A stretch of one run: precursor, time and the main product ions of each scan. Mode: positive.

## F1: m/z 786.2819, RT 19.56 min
strong (>30%): 184.0051 309.2701
medium (5-30%): 95.1040 97.1350 125.9950 127.0770 184.9951 265.2230 291.1851 308.2290 423.3910
weak (<5%): 82.0030 83.0140 89.0310 111.1220 469.0621 504.0240 582.4520

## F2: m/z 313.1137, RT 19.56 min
strong (>30%): 91.0350 149.0251
weak (<5%): 56.9790 99.0540 225.1190

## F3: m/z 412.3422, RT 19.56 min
strong (>30%): 117.0510 314.3720
medium (5-30%): 54.9770 99.0581
weak (<5%): 56.9651 71.0251 87.0110 123.1300 202.1121 270.2300 306.3740 312.1620

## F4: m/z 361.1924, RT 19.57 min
strong (>30%): 249.1230 305.1930
medium (5-30%): 57.0361

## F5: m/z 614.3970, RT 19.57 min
strong (>30%): 361.2801 417.2850 473.3770
medium (5-30%): 123.0850 124.0571 132.9940 142.1010 283.2880 305.1700 356.2710 369.3310 370.3500
weak (<5%): 89.0650 313.1511 332.1390 361.8851 368.2430 467.3060

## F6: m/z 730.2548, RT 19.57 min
strong (>30%): 490.0900 491.0261
medium (5-30%): 68.9781 71.0620 73.9750 83.1200 84.0230 97.1340 98.1170 111.1320 112.0870 226.1071 227.2701 253.2050 490.5960 533.9210 535.0131 687.3380

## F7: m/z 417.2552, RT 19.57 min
strong (>30%): 362.2200 383.3870
medium (5-30%): 56.9390 95.1200 117.0611 249.1320 267.3351 305.1540 306.1690 341.3491 361.2600
weak (<5%): 81.0360 83.0701 97.0561 111.1210 123.1300 250.0560

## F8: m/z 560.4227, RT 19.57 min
strong (>30%): 361.1111 417.2920 473.3990 487.2900
medium (5-30%): 71.0181 94.9580 100.0720 104.0951 156.9661 183.9450 397.3401 416.8461 431.1890 458.3521 501.3191 525.3021 542.6490 543.3630

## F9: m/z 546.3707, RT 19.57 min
strong (>30%): 74.0400 184.0470 361.1920 417.2721 473.3180 487.3141
medium (5-30%): 133.1091 409.3290 434.1840 528.4220
weak (<5%): 86.0681 89.1000 159.0450 177.0621 305.0741 341.2310 511.5400 529.5150

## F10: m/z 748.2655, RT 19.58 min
strong (>30%): 252.1530
medium (5-30%): 98.0751 112.0630 126.1560 140.1060 154.0730 184.0910
weak (<5%): 68.9650 83.0450 95.1020 97.0700 182.1391 196.2190 224.2700 226.1951 367.2361 490.0240 730.5070

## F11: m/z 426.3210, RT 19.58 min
strong (>30%): 202.1430 245.1420 246.1250 368.3571 370.2491
medium (5-30%): 81.0800 85.0060 101.0410 123.1590 145.0280 229.0130 271.0300 311.3450 314.0830 326.2161 369.2390 402.1230 408.3921

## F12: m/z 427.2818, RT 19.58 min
strong (>30%): 203.0770
medium (5-30%): 56.9730 71.0591 121.1171 139.1261 185.0791
weak (<5%): 81.0471 97.1311 111.1510 149.0810 157.0810 167.1281

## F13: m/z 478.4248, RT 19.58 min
strong (>30%): 81.0241 88.0571 94.9821 109.0850 127.1041 149.1100 150.1480 167.0650 202.0740 223.0691 227.0051 228.0790 240.1340 300.0590 301.8820 367.1870 423.2330 461.4441

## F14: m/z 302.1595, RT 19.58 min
strong (>30%): 98.9970
medium (5-30%): 54.9600 56.9091 68.9430 71.0990 85.0711 93.0820 95.0890 113.0531 123.0940 141.0280 163.0930 202.1850 213.0180 267.0400 284.1960
weak (<5%): 84.1131 161.9521

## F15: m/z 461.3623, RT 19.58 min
strong (>30%): 358.9320 429.0670
medium (5-30%): 72.9721 91.1090 123.0831 148.9870 167.0200 202.0760 216.0670 284.7111 340.9050 341.2460 384.4360 445.1810
weak (<5%): 80.9820 184.1610 225.0910 402.3080

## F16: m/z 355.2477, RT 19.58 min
strong (>30%): 73.0380 90.9790 284.9691
medium (5-30%): 56.9330 70.9510 81.0910 88.1050 95.0480 109.1190 123.1171 249.1431 267.0891 268.9521 337.2640
weak (<5%): 84.9880 149.0210 165.0481 299.2180

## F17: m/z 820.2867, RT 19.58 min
strong (>30%): 95.1270 97.1150 109.0830 184.0670 637.6190 761.6420
medium (5-30%): 70.9950 81.0330 83.0700 85.0320 85.9770 123.1100 135.0411 221.0530 263.2451 490.0270 603.0640 774.9860

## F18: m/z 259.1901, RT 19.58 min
strong (>30%): 68.9880 80.9720 95.0820 101.0280 109.1040 111.0960 123.0561 129.0350 146.9951 149.1040 175.0350 203.2421 241.1740
medium (5-30%): 107.1350 120.9720 133.1160 161.0461 217.0060

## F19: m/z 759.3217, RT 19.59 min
strong (>30%): 286.3181
medium (5-30%): 184.1250 742.3691
weak (<5%): 185.0950 286.9190 299.0610 359.0570 476.0650

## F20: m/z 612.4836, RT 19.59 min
strong (>30%): 368.3310
medium (5-30%): 123.1441 311.2770
weak (<5%): 102.0820 145.0040 328.2931 394.2531

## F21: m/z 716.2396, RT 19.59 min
strong (>30%): 490.0600 534.0630
medium (5-30%): 68.9980 73.9901 83.0321 97.1090 111.1510 212.2560 238.1850 672.2560
weak (<5%): 71.0241 126.1330 140.0760 154.0620 184.0790 426.8061 510.9130 578.8590

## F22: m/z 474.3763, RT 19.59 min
strong (>30%): 361.3180 362.1990 418.2680
medium (5-30%): 305.2270 306.2401 417.3070

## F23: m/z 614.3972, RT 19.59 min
strong (>30%): 361.1880 362.2390 417.3260 418.2570 474.2920
medium (5-30%): 123.1190 124.0850 142.0541 283.2040 284.1570 297.2720 369.4350 370.3990 371.3130 473.3540 485.2480 569.4351 597.5940

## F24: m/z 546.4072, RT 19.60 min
strong (>30%): 74.0871 104.0741 184.0780 361.1711 417.2800 473.3590 487.3460
medium (5-30%): 85.0280 86.0490 89.0870 159.0401 291.1460 391.2360 409.2640 528.3621 529.4360
weak (<5%): 434.3470 511.4830

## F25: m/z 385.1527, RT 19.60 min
strong (>30%): 149.0140 167.0440 223.0410 225.1850 227.0260 241.0430 331.1580
medium (5-30%): 72.9360 91.0030 150.9750 221.0880 222.0210 226.1260 238.9991 296.9870 299.0070 301.0410 358.7320

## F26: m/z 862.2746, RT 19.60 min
strong (>30%): 80.9791 97.0960 182.1420 184.0281 283.1920 284.3050 490.3130 589.8460 590.2570 601.4830 749.1320 774.1340
medium (5-30%): 83.0961 87.9280 165.0491 400.1390 552.5950 692.1980

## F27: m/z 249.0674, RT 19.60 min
strong (>30%): 173.0320
medium (5-30%): 57.0340 95.0210 118.1220 153.0451 154.9390 161.0520 171.0070 193.1610 231.0210
weak (<5%): 77.0281 81.0130 105.0441 109.1240 111.0151 123.1460 133.0941 137.0340

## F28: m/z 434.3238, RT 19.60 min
strong (>30%): 142.0421 202.1060 293.2310
medium (5-30%): 81.0570 84.0580 88.0821 102.1331 119.0690 119.9960 123.1500 143.0121 149.0110 183.9501 193.2110 216.1261 284.3330 284.7200 378.2810

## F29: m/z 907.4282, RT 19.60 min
strong (>30%): 85.1020 184.0431 299.0370 355.0560 356.0420 507.3780 660.6970 907.4340
medium (5-30%): 148.8851 221.0551 240.2141 269.7850 285.2010 313.3290 359.2211 469.3011 503.3960 534.0480

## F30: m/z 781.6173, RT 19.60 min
strong (>30%): 184.0511 423.3621
medium (5-30%): 86.0641 185.1111 325.6931 368.2740 381.2211 464.1820 464.5040 533.2881 598.4820 692.3710
weak (<5%): 133.0000 146.8400 225.1400 340.3040 413.1630 763.5790

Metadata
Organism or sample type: Homo sapiens
MS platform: Orbitrap Eclipse
Study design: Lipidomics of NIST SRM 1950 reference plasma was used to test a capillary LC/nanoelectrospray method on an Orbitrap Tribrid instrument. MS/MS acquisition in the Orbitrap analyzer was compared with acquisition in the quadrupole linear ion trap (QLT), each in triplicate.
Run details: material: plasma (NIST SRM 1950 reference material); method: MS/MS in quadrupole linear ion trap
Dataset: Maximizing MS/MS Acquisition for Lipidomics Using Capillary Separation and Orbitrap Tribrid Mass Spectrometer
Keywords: lipidomics, nanoLC, tribrid instrument
